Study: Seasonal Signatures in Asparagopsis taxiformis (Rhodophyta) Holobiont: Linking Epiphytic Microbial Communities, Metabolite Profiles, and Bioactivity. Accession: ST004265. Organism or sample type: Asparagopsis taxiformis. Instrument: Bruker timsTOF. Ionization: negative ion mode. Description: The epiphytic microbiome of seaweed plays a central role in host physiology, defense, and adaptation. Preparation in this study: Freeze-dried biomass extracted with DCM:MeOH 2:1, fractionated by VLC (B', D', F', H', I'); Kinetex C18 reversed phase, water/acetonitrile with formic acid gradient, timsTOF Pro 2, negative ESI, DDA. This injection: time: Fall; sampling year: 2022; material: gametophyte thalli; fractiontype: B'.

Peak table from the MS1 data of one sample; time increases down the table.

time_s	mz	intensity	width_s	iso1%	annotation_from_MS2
25	136.9244	1.5e4	10	-
25	138.9223	1.3e4	10	-
25	180.9145	1.0e4	8	-
25	182.9123	9.5e3	8	-
26	141.0170	3.2e4	7	-
26	118.9988	7.5e3	5	-
28	182.8251	3.9e5	7	-
28	180.8271	2.1e5	7	-
28	184.8230	2.0e5	7	-
28	276.8206	1.1e5	7	-
28	274.8227	1.1e5	7	-
28	177.8697	1.1e5	7	-
28	160.8431	9.4e4	7	-
28	279.7781	7.0e4	7	-
28	281.7760	6.9e4	7	-
28	179.8677	4.9e4	7	-
28	175.8717	4.8e4	7	-
28	162.8411	4.8e4	7	-
28	199.9930	4.5e4	7	-
28	158.8452	4.4e4	7	-
28	201.9909	4.3e4	7	-
28	281.9174	4.1e4	7	-
28	272.8249	3.7e4	7	-
28	278.8182	3.7e4	7	-
28	282.7356	2.9e4	7	-
28	378.7285	2.8e4	7	-
28	277.7801	2.4e4	5	-
28	283.9154	2.3e4	5	-
28	264.7494	2.3e4	5	-
28	257.7961	2.2e4	7	-
28	259.7939	2.2e4	7	-
28	279.9194	2.2e4	5	-
28	283.7738	2.2e4	5	-
28	383.6839	2.2e4	5	-
28	262.7518	2.1e4	5	-
28	770.5361	1.4e4	5	-
28	134.9252	8.8e3	5	-
28	138.9804	6.2e3	8	-
30	216.8331	2.6e6	5	2
30	262.8387	1.8e6	7	3
30	214.8351	1.3e6	7	2
30	260.8408	8.4e5	7	3
30	244.8281	3.2e5	5	-
30	242.8303	1.6e5	5	-
30	246.8261	1.4e5	5	-
30	342.7651	1.4e5	7	4
30	346.7367	1.2e5	7	4
30	128.8934	1.2e5	5	-
30	490.6632	1.2e5	5	-
30	508.6740	1.1e5	5	-
30	488.6654	8.2e4	5	-
30	492.6613	8.0e4	5	-
30	218.8488	7.7e4	7	-
30	506.6761	7.2e4	5	-
30	510.6720	6.8e4	5	-
30	340.7670	5.0e4	7	-
30	364.7469	4.9e4	5	-
30	346.7610	4.9e4	7	-
30	366.7448	4.8e4	7	-
30	530.6561	4.5e4	5	-
30	218.8890	4.5e4	7	-
30	344.7393	4.5e4	7	-
30	350.7327	3.9e4	7	-
30	526.6845	3.9e4	5	-
30	220.8467	3.9e4	7	-
30	450.6425	3.5e4	5	-
30	512.6456	3.4e4	5	-
30	532.6539	3.1e4	5	-
30	528.6582	3.1e4	5	-
30	434.6733	3.0e4	5	-
30	548.6665	3.0e4	5	-
30	130.8907	2.9e4	7	-
30	524.6866	2.5e4	5	-
30	528.6821	2.5e4	5	-
30	514.6436	2.4e4	5	-
30	468.6530	2.3e4	5	-
30	448.6443	2.3e4	5	-
30	494.6585	2.2e4	5	-
30	486.6673	2.0e4	5	-
30	452.6404	2.0e4	5	-
30	172.9417	1.9e4	7	-
30	362.7496	1.8e4	7	-
30	160.9221	1.8e4	9	-
30	198.8864	1.8e4	7	-
30	196.8890	1.8e4	9	-
30	162.9202	1.8e4	9	-
30	368.7427	1.6e4	5	-
30	616.5519	1.6e4	5	-
30	554.5484	1.6e4	5	-
30	466.6558	1.6e4	7	-
30	552.5512	1.6e4	5	-
30	220.8865	1.5e4	5	-
30	470.6511	1.5e4	5	-
30	142.9173	1.5e4	10	-
30	140.9193	1.4e4	10	-
30	300.7932	1.2e4	10	-
30	190.8969	1.1e4	12	-
30	200.8664	1.1e4	7	-
30	112.9859	1.1e4	8	-
30	200.8782	1.1e4	5	-
30	170.8858	1.1e4	7	-
30	656.4568	1.1e4	5	-
30	174.9389	1.1e4	7	-
30	198.8685	1.0e4	7	-
30	154.9309	1.0e4	7	-
30	570.5618	9.3e3	5	-
30	496.6525	8.7e3	5	-
30	550.5531	8.2e3	5	-
30	572.5599	8.1e3	5	-
30	204.8968	8.1e3	5	-
30	654.4586	7.8e3	5	-
30	120.9698	7.0e3	7	-
30	202.8988	6.8e3	5	-
30	556.5471	6.1e3	5	-
30	454.6389	5.9e3	7	-
30	446.6470	5.6e3	7	-
30	220.9092	5.5e3	7	-
30	498.6507	5.4e3	5	-
30	326.7526	5.4e3	7	-
30	322.7377	5.3e3	7	-
32	172.8432	8.9e6	7	1
32	170.8451	4.5e6	7	1
32	220.8295	1.4e5	7	-
32	179.0385	4.3e4	7	-
32	181.0541	3.3e4	7	-
32	256.8278	3.2e4	7	-
32	254.8302	2.0e4	7	-
32	266.8176	1.8e4	7	-
32	512.6693	1.8e4	5	-
32	504.6778	1.7e4	5	-
32	320.7398	1.6e4	7	-
32	318.7416	1.5e4	7	-
32	258.8260	1.5e4	5	-
32	103.0038	1.3e4	9	-
32	228.8332	1.2e4	9	-
32	192.8949	1.1e4	9	-
32	116.9286	1.0e4	9	-
32	252.8334	9.6e3	7	-
32	176.9013	7.7e3	7	-
32	174.9032	7.4e3	13	-
32	326.8320	7.3e3	7	-
32	230.8313	5.9e3	7	-
32	316.7433	5.7e3	7	-
32	442.6786	5.4e3	9	-
32	296.8216	5.2e3	7	-
33	286.7401	1.3e6	7	-
33	284.7420	6.6e5	7	-
33	288.7380	6.2e5	9	-
33	244.9321	7.0e4	7	-
33	178.8443	4.7e4	15	-
33	180.8422	4.6e4	15	-
33	332.7283	4.1e4	9	-
33	334.7262	4.1e4	9	-
33	302.7893	1.4e4	10	-
33	304.7861	9.5e3	12	-
33	118.9117	8.4e3	12	-
33	134.9856	7.7e3	10	-
33	179.8446	5.6e3	14	-
35	312.8232	1.7e4	9	-
35	120.9096	8.0e3	12	-
37	380.7144	2.7e5	12	-
37	230.8113	1.9e4	9	-
37	228.8136	1.9e4	9	-
37	394.7227	4.6e3	14	-
39	126.9051	1.1e6	15	-
39	390.7511	2.5e4	8	-
39	392.7491	1.4e4	7	-
39	388.7533	1.3e4	8	-
39	247.9794	1.0e4	7	-
39	254.8180	4.8e3	11	-
44	276.7998	1.3e5	21	-
44	337.7405	1.7e4	15	14
44	271.8445	7.6e3	14	-
44	416.7835	4.9e3	11	-
45	188.9057	1.6e4	22	-
45	448.6498	1.3e4	10	12
45	168.9467	9.2e3	16	-
45	426.6941	7.0e3	13	-
47	438.6500	6.1e4	15	-
47	170.9438	6.2e3	16	-
47	563.5545	4.7e3	12	-
48	440.6453	2.3e4	15	-
48	230.8489	5.4e3	21	-
48	436.6495	4.8e3	12	-
49	214.8941	1.7e4	17	-
51	212.8964	1.2e4	19	-
54	256.8459	3.5e4	39	5
55	258.8438	7.0e4	39	4
73	217.0035	1.3e4	100	-
90	162.9120	9.1e3	35	-
92	158.9179	2.5e4	41	-
94	218.8313	5.2e3	150	-
95	160.9150	2.3e4	41	-
135	202.8674	1.6e4	55	-
136	206.8624	1.2e4	54	-
139	204.8651	2.5e4	55	-
216	246.8171	1.9e4	65	-
218	248.8150	4.1e4	67	-
218	250.8127	3.1e4	65	-
218	252.8102	6.2e3	61	-
251	238.8260	5.2e3	19	-
262	294.7626	7.1e3	49	-
263	292.7646	7.2e3	47	-
271	114.8957	8.1e3	17	-
272	180.8272	1.7e4	137	-
273	282.7760	4.5e4	15	4
273	280.7781	1.7e4	16	-
273	286.7710	1.4e4	16	-
273	116.8934	1.2e4	18	-
281	182.8251	3.2e4	136	-
288	242.1767	4.7e3	9	-
290	184.8230	1.6e4	131	-
290	180.8423	7.5e3	112	-
293	209.1551	1.4e4	9	18
293	253.1450	9.5e3	9	18
294	328.7236	1.0e5	21	4
294	326.7257	8.6e4	21	3
294	324.7279	2.7e4	21	-
294	332.7189	8.5e3	21	-
301	169.1237	8.7e3	9	-
304	181.1348	1.6e5	9	11
308	330.7622	4.8e3	47	-
311	335.0519	5.3e3	8	-
311	379.0417	4.6e3	8	-
314	178.8444	7.5e3	102	-
315	229.1447	6.6e3	8	-
318	504.5769	1.4e4	9	-
318	502.5788	1.1e4	9	-
318	228.8332	1.1e4	43	-
318	500.5811	6.2e3	8	-
318	506.5747	5.8e3	9	-
321	368.6772	4.6e4	41	-
321	230.8311	5.2e3	44	-
322	372.6730	2.5e5	42	4
322	160.8432	2.2e5	49	-
322	370.6750	1.8e5	43	4
322	158.8452	1.1e5	55	-
322	162.8411	1.1e5	49	-
322	239.0780	2.1e4	30	-
322	226.8342	6.1e3	54	-
326	376.6690	4.1e4	43	-
326	418.1999	2.8e4	9	27
327	157.1234	1.2e4	7	-
327	418.6779	4.7e3	44	-
329	293.1761	9.9e4	6	18	C17H25O4-
329	236.1055	3.5e4	6	12
329	221.1546	2.1e4	6	-
329	315.1584	5.1e3	6	-
332	374.7116	5.7e3	97	-
332	309.1712	5.5e3	13	-
333	277.1813	1.8e4	8	20
343	239.1293	4.5e3	6	-
358	167.1080	1.0e4	7	-
361	496.1107	3.0e4	7	24
361	195.1392	2.5e4	7	13
361	578.0355	1.1e4	7	25
361	239.1291	7.7e3	6	-
361	576.0368	6.1e3	7	-
362	334.8968	6.5e3	62	-
362	171.1391	6.3e3	8	-
363	360.7544	6.3e3	8	-
363	362.7523	6.0e3	8	-
367	227.1292	1.0e4	7	-
367	218.9316	9.6e3	8	-
369	277.1813	2.9e5	7	17
369	732.9396	6.2e3	13	27
374	206.1550	4.8e3	7	-
376	235.1219	1.7e4	7	14
376	313.1583	1.0e4	10	18
378	221.1550	1.3e4	7	-
378	292.1924	5.1e3	7	-
379	206.9503	7.1e3	154	-
379	294.9043	5.4e3	127	-
380	188.9396	1.3e4	163	-
381	223.0286	6.6e3	8	-
382	228.9322	7.6e3	136	-
382	122.9677	5.9e3	157	-
384	351.2183	1.3e4	8	28
384	313.1654	1.3e4	5	15
388	283.1557	9.6e3	6	-
393	286.7402	7.2e3	68	-
394	182.8253	1.5e4	8	-
394	228.8136	8.8e3	39	-
394	180.8272	8.7e3	7	-
394	184.8232	7.6e3	8	26
394	178.8444	7.4e3	9	-
394	180.8423	7.0e3	9	-
395	230.8114	8.1e3	155	-
396	140.9379	2.3e4	6	-
396	124.9245	2.1e4	7	-
396	446.7095	9.8e3	6	-
396	386.6885	8.0e3	6	-
396	444.7122	7.1e3	6	-
396	432.6939	6.1e3	6	-
396	384.6905	5.3e3	6	-
396	294.7626	4.9e3	49	-
397	138.9401	2.1e4	6	-
397	126.9221	1.9e4	7	-
397	448.7076	5.9e3	6	-
397	388.6866	5.1e3	6	-
398	265.1083	7.5e3	6	-
400	445.1868	3.9e4	6	26
400	513.0782	4.8e3	8	-
402	238.7538	3.1e4	7	-
402	240.7518	3.1e4	7	-
402	265.1480	2.0e4	6	-
402	418.6613	1.4e4	59	-
402	420.6593	1.4e4	59	-
402	236.7556	1.1e4	7	-
402	424.6681	1.0e4	7	-
402	242.7495	1.0e4	7	-
402	586.5187	8.2e3	6	-
402	588.5162	6.7e3	6	-
402	584.5199	6.4e3	6	-
402	426.6658	6.3e3	7	-
402	346.7574	5.3e3	6	-
403	858.8358	6.5e3	19	25
403	416.6631	5.6e3	55	-
406	468.7339	6.6e3	8	-
406	380.7143	6.4e3	8	-
406	466.7364	6.1e3	8	-
407	512.6841	3.3e4	7	12
407	510.6861	2.3e4	7	-
407	416.7441	7.1e3	7	-
407	418.7422	6.9e3	7	-
407	508.6878	6.7e3	7	-
407	878.8176	6.4e3	8	-
407	516.6807	5.1e3	7	-
407	291.2001	5.0e3	12	-
408	750.9055	2.5e4	19	18
408	276.7997	2.2e4	93	-
408	154.0638	1.5e4	7	-
408	832.8286	6.0e3	11	-
408	830.8308	4.7e3	11	-
410	211.1341	8.6e4	7	13	C12H19O3-
410	167.1443	2.6e4	7	13
413	325.1847	8.4e3	12	-
413	594.9648	4.9e3	7	-
416	311.1689	8.8e3	10	-
419	238.7538	1.5e4	7	-
419	240.7517	1.3e4	7	-
419	309.1744	8.1e3	5	-
419	242.7498	6.0e3	7	-
419	236.7558	5.3e3	7	-
422	199.1706	2.3e4	6	12
423	344.8286	1.3e4	7	-
426	555.2849	9.2e3	7	26
426	379.2494	6.7e3	6	-
427	470.7254	9.5e3	8	-
427	353.2010	4.7e3	5	-
428	294.7760	8.1e3	10	-
428	182.8253	7.5e3	7	-
428	296.7737	7.4e3	11	-
428	178.8443	6.1e3	7	-
428	180.8424	5.5e3	8	-
429	341.1973	1.3e4	5	18
431	325.1848	1.3e4	9	18
431	340.7235	4.8e3	9	-
432	311.1869	8.8e3	6	-
433	293.1789	1.0e4	6	-
435	421.2272	3.6e4	6	19
436	343.1920	2.0e4	7	23
437	384.6730	5.2e3	9	-
442	216.8332	5.6e3	62	-
444	752.9207	4.6e3	19	-
445	355.2132	2.2e4	6	21
446	339.2008	1.2e4	10	21
449	160.8432	1.1e4	6	-
449	764.9212	8.5e3	12	23
450	213.1862	6.7e3	7	-
450	162.8412	5.5e3	6	-
450	158.8453	5.4e3	6	-
454	716.9445	8.6e3	9	25
456	569.6225	4.7e3	13	-
458	297.2438	5.8e3	12	22
460	473.2832	1.2e4	5	37
462	876.8021	1.0e4	13	26
464	768.8723	3.1e4	9	22
464	850.7956	1.1e4	5	-
464	848.7993	5.9e3	5	-
464	515.0627	5.6e3	8	-
466	299.2023	3.3e4	7	19
466	826.8814	9.7e3	15	26
468	746.9552	1.7e4	16	24
468	289.0102	7.1e3	8	-
471	782.9316	1.5e4	15	28
471	874.8674	6.9e3	17	-
472	233.1551	3.3e4	6	16
472	239.2020	9.8e3	7	17
472	609.0143	7.5e3	8	24
473	481.3084	5.4e3	13	30
474	255.2333	5.1e4	10	17
479	227.2018	2.3e5	6	15
483	840.8249	8.6e3	9	18
484	277.2178	4.7e3	11	-
487	250.1452	1.3e4	6	-
487	551.3438	1.0e4	6	31
488	491.3229	1.4e4	7	27
489	485.0776	5.1e3	5	-
495	770.8836	5.7e3	10	-
